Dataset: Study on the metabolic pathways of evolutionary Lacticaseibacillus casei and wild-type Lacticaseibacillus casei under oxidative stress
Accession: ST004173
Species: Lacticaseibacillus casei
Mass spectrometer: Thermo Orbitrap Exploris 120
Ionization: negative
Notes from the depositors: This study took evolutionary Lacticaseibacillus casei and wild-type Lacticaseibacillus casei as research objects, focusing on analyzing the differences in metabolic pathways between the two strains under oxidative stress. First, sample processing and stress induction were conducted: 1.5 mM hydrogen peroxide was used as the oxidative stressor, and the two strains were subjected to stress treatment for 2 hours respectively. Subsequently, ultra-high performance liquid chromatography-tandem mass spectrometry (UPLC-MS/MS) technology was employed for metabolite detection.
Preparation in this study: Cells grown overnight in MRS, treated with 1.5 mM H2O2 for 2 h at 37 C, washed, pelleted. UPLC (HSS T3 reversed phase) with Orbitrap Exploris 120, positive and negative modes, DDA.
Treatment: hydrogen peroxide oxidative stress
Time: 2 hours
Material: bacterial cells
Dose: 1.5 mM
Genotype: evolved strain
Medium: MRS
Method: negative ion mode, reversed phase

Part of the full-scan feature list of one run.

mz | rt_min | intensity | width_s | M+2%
151.0248 | 0.68 | 6.2e5 | 3 | -
175.0249 | 0.68 | 6.2e5 | 3 | -
394.0644 | 0.68 | 4.8e5 | 1 | -
237.0616 | 0.68 | 4.7e5 | 2 | -
252.0724 | 0.69 | 2.7e6 | 2 | -
373.1364 | 0.69 | 2.2e6 | 2 | -
314.0761 | 0.69 | 2.0e6 | 1 | -
471.1152 | 0.69 | 1.8e6 | 1 | -
304.1152 | 0.69 | 1.7e6 | 3 | -
189.0041 | 0.69 | 1.5e6 | 3 | -
371.0986 | 0.69 | 1.4e6 | 1 | -
318.0944 | 0.69 | 1.3e6 | 2 | -
316.1153 | 0.69 | 1.1e6 | 2 | -
159.0412 | 0.69 | 1.1e6 | 2 | -
215.1039 | 0.69 | 9.4e5 | 1 | -
526.1202 | 0.69 | 9.2e5 | 2 | -
542.0097 | 0.69 | 9.0e5 | 1 | -
276.1201 | 0.69 | 9.0e5 | 2 | -
329.1095 | 0.69 | 8.5e5 | 3 | -
372.0700 | 0.69 | 8.2e5 | 2 | -
94.9251 | 0.69 | 7.5e5 | 1 | -
267.1465 | 0.69 | 7.1e5 | 2 | -
336.8772 | 0.69 | 7.0e5 | 1 | -
404.1048 | 0.69 | 6.3e5 | 3 | -
502.1080 | 0.69 | 6.3e5 | 1 | -
214.0834 | 0.69 | 6.2e5 | 2 | -
244.1667 | 0.69 | 5.2e5 | 1 | -
201.0518 | 0.69 | 1.9e6 | 2 | -
273.1205 | 0.69 | 1.7e6 | 3 | -
209.0666 | 0.69 | 1.5e6 | 4 | -
334.1257 | 0.69 | 1.2e6 | 4 | -
299.0286 | 0.69 | 9.1e5 | 1 | -
469.1349 | 0.69 | 8.8e5 | 2 | -
459.1140 | 0.69 | 8.2e5 | 2 | -
179.0457 | 0.69 | 7.5e5 | 3 | -
487.1089 | 0.69 | 7.2e5 | 1 | -
405.1268 | 0.69 | 5.8e5 | 1 | -
326.0395 | 0.69 | 5.7e5 | 2 | -
246.1096 | 0.70 | 1.6e6 | 3 | -
332.1101 | 0.70 | 1.5e6 | 2 | -
362.1201 | 0.70 | 1.3e6 | 2 | -
228.0628 | 0.70 | 1.3e6 | 2 | -
203.1038 | 0.70 | 1.2e6 | 1 | -
436.1576 | 0.70 | 1.1e6 | 2 | -
448.1689 | 0.70 | 8.8e5 | 1 | -
439.1237 | 0.70 | 7.8e5 | 2 | -
558.1439 | 0.70 | 7.8e5 | 2 | -
230.1148 | 0.70 | 7.2e5 | 3 | -
397.1137 | 0.70 | 7.1e5 | 3 | -
183.0066 | 0.70 | 7.0e5 | 2 | -
303.1310 | 0.70 | 7.0e5 | 2 | -
476.1637 | 0.70 | 5.2e5 | 1 | -
358.0553 | 0.70 | 5.0e5 | 2 | -
620.2167 | 0.70 | 4.7e5 | 1 | -
418.1579 | 0.70 | 3.5e6 | 2 | -
361.1364 | 0.70 | 2.9e6 | 2 | -
460.1687 | 0.70 | 2.6e6 | 2 | -
389.1315 | 0.70 | 2.4e6 | 2 | -
243.0987 | 0.70 | 2.4e6 | 2 | -
134.0473 | 0.70 | 2.3e6 | 2 | -
314.1013 | 0.70 | 2.3e6 | 1 | -
280.1040 | 0.70 | 2.1e6 | 2 | -
341.1465 | 0.70 | 1.7e6 | 2 | -
190.0358 | 0.70 | 1.6e6 | 3 | -
331.1260 | 0.70 | 1.6e6 | 2 | -
288.1201 | 0.70 | 1.6e6 | 2 | -
339.0958 | 0.70 | 1.5e6 | 1 | -
430.1580 | 0.70 | 1.5e6 | 2 | -
255.0723 | 0.70 | 1.5e6 | 4 | -
558.2173 | 0.70 | 1.3e6 | 2 | -
217.1194 | 0.70 | 1.3e6 | 2 | -
345.1414 | 0.70 | 1.3e6 | 2 | -
371.1569 | 0.70 | 1.3e6 | 2 | -
307.1148 | 0.70 | 1.2e6 | 4 | -
318.1309 | 0.70 | 1.2e6 | 2 | -
402.1631 | 0.70 | 1.2e6 | 2 | -
287.1362 | 0.70 | 1.1e6 | 2 | -
542.2580 | 0.70 | 1.0e6 | 2 | -
519.2062 | 0.70 | 1.0e6 | 2 | -
332.1466 | 0.70 | 9.8e5 | 2 | -
381.1153 | 0.70 | 9.2e5 | 2 | -
432.1737 | 0.70 | 8.4e5 | 2 | -
290.1359 | 0.70 | 8.1e5 | 2 | -
484.2164 | 0.70 | 7.8e5 | 2 | -
232.0464 | 0.70 | 7.8e5 | 2 | -
316.0980 | 0.70 | 7.8e5 | 2 | -
378.1515 | 0.70 | 7.5e5 | 2 | -
375.1517 | 0.70 | 7.2e5 | 2 | -
315.0601 | 0.70 | 6.8e5 | 2 | -
491.1630 | 0.70 | 6.7e5 | 2 | -
298.0701 | 0.70 | 6.5e5 | 2 | -
490.1792 | 0.70 | 6.5e5 | 2 | -
403.1472 | 0.70 | 6.4e5 | 1 | -
533.1856 | 0.70 | 6.4e5 | 1 | -
395.1308 | 0.70 | 5.7e5 | 3 | -
258.1098 | 0.70 | 5.5e5 | 2 | -
340.0554 | 0.70 | 5.4e5 | 3 | -
296.0989 | 0.70 | 5.4e5 | 5 | -
485.2002 | 0.70 | 5.3e5 | 2 | -
702.3069 | 0.70 | 5.2e5 | 2 | -
337.1259 | 0.70 | 5.1e5 | 2 | -
416.1788 | 0.70 | 5.1e5 | 1 | -
179.0669 | 0.70 | 5.1e5 | 1 | -
184.0728 | 0.70 | 4.8e5 | 2 | -
526.1507 | 0.70 | 4.6e5 | 2 | -
572.2325 | 0.71 | 3.7e6 | 2 | -
217.0830 | 0.71 | 3.6e6 | 2 | -
171.0412 | 0.71 | 3.2e6 | 2 | -
262.0933 | 0.71 | 2.8e6 | 2 | -
173.0568 | 0.71 | 2.8e6 | 2 | -
386.1681 | 0.71 | 2.5e6 | 2 | -
444.1738 | 0.71 | 2.4e6 | 2 | -
260.1253 | 0.71 | 2.2e6 | 2 | -
284.1365 | 0.71 | 2.1e6 | 2 | -
188.0929 | 0.71 | 2.0e6 | 2 | -
317.1467 | 0.71 | 1.9e6 | 3 | -
144.0303 | 0.71 | 1.8e6 | 3 | -
520.1720 | 0.71 | 1.7e6 | 2 | -
299.1362 | 0.71 | 1.7e6 | 2 | -
197.0126 | 0.71 | 1.6e6 | 3 | -
173.0932 | 0.71 | 1.5e6 | 3 | -
160.0252 | 0.71 | 1.5e6 | 3 | -
359.1572 | 0.71 | 1.4e6 | 2 | -
341.1202 | 0.71 | 1.4e6 | 2 | -
272.0888 | 0.71 | 1.3e6 | 2 | -
443.1901 | 0.71 | 1.3e6 | 2 | -
515.2107 | 0.71 | 1.2e6 | 2 | -
474.1843 | 0.71 | 1.2e6 | 2 | -
282.0832 | 0.71 | 1.2e6 | 3 | -
299.0992 | 0.71 | 1.1e6 | 2 | -
187.1089 | 0.71 | 1.1e6 | 2 | -
171.0776 | 0.71 | 1.1e6 | 2 | -
374.1679 | 0.71 | 1.1e6 | 2 | -
329.1468 | 0.71 | 1.1e6 | 2 | -
242.1147 | 0.71 | 1.1e6 | 2 | -
517.1902 | 0.71 | 1.0e6 | 2 | -
301.1520 | 0.71 | 9.8e5 | 1 | -
351.1057 | 0.71 | 9.8e5 | 4 | -
433.1577 | 0.71 | 9.7e5 | 2 | -
670.2054 | 0.71 | 9.0e5 | 2 | -
313.0445 | 0.71 | 9.0e5 | 2 | -
556.2375 | 0.71 | 9.0e5 | 2 | -
343.1256 | 0.71 | 8.9e5 | 1 | -
499.2153 | 0.71 | 8.9e5 | 2 | -
192.0336 | 0.71 | 8.9e5 | 2 | -
600.2270 | 0.71 | 8.7e5 | 1 | -
460.0269 | 0.71 | 8.7e5 | 2 | -
251.0775 | 0.71 | 8.0e5 | 2 | -
446.1530 | 0.71 | 7.8e5 | 3 | -
489.1951 | 0.71 | 7.8e5 | 2 | -
351.1410 | 0.71 | 7.7e5 | 2 | -
412.1831 | 0.71 | 7.7e5 | 2 | -
185.0932 | 0.71 | 7.7e5 | 2 | -
325.0892 | 0.71 | 7.6e5 | 1 | -
531.2057 | 0.71 | 7.2e5 | 1 | -
393.1521 | 0.71 | 7.1e5 | 1 | -
356.1575 | 0.71 | 7.1e5 | 2 | -
268.1416 | 0.71 | 6.9e5 | 1 | -
629.2539 | 0.71 | 6.9e5 | 2 | -
229.0467 | 0.71 | 6.8e5 | 2 | -
349.1254 | 0.71 | 6.8e5 | 1 | -
331.1990 | 0.71 | 6.5e5 | 1 | -
470.1891 | 0.71 | 6.2e5 | 2 | -
422.1422 | 0.71 | 6.2e5 | 1 | -
391.1470 | 0.71 | 5.5e5 | 2 | -
685.2801 | 0.71 | 5.4e5 | 1 | -
765.3904 | 0.71 | 5.0e5 | 1 | -
167.0211 | 0.71 | 5.0e5 | 2 | -
331.1623 | 0.71 | 4.9e5 | 2 | -
413.1802 | 0.71 | 4.8e5 | 1 | -
201.0882 | 0.71 | 4.7e5 | 1 | -
382.1146 | 0.71 | 4.7e5 | 1 | -
387.1521 | 0.71 | 4.6e5 | 1 | -
799.3225 | 0.71 | 4.4e5 | 2 | -
256.0940 | 0.71 | 3.0e6 | 2 | -
102.0197 | 0.71 | 2.6e6 | 3 | -
116.0717 | 0.71 | 2.3e6 | 2 | -
428.1787 | 0.71 | 2.1e6 | 2 | -
115.0037 | 0.71 | 2.0e6 | 2 | -
229.0831 | 0.71 | 1.5e6 | 2 | -
513.1238 | 0.71 | 1.2e6 | 2 | -
687.2584 | 0.71 | 1.1e6 | 2 | -
244.1303 | 0.71 | 9.8e5 | 2 | -
458.1877 | 0.71 | 9.4e5 | 2 | -
324.0939 | 0.71 | 9.2e5 | 2 | -
163.0613 | 0.71 | 8.7e5 | 2 | -
187.0725 | 0.71 | 8.5e5 | 3 | -
370.1731 | 0.71 | 8.0e5 | 3 | -
266.0882 | 0.71 | 7.9e5 | 2 | -
540.2421 | 0.71 | 6.7e5 | 2 | -
618.1459 | 0.71 | 6.6e5 | 2 | -
245.0780 | 0.71 | 6.5e5 | 2 | -
275.0708 | 0.71 | 6.4e5 | 2 | -
126.0197 | 0.71 | 6.1e5 | 2 | -
485.0814 | 0.71 | 6.1e5 | 3 | -
199.0377 | 0.71 | 6.0e5 | 3 | -
357.1415 | 0.71 | 5.3e5 | 2 | -
542.2223 | 0.71 | 5.3e5 | 2 | -
540.1713 | 0.71 | 5.1e5 | 1 | -
343.1623 | 0.71 | 4.7e5 | 3 | -
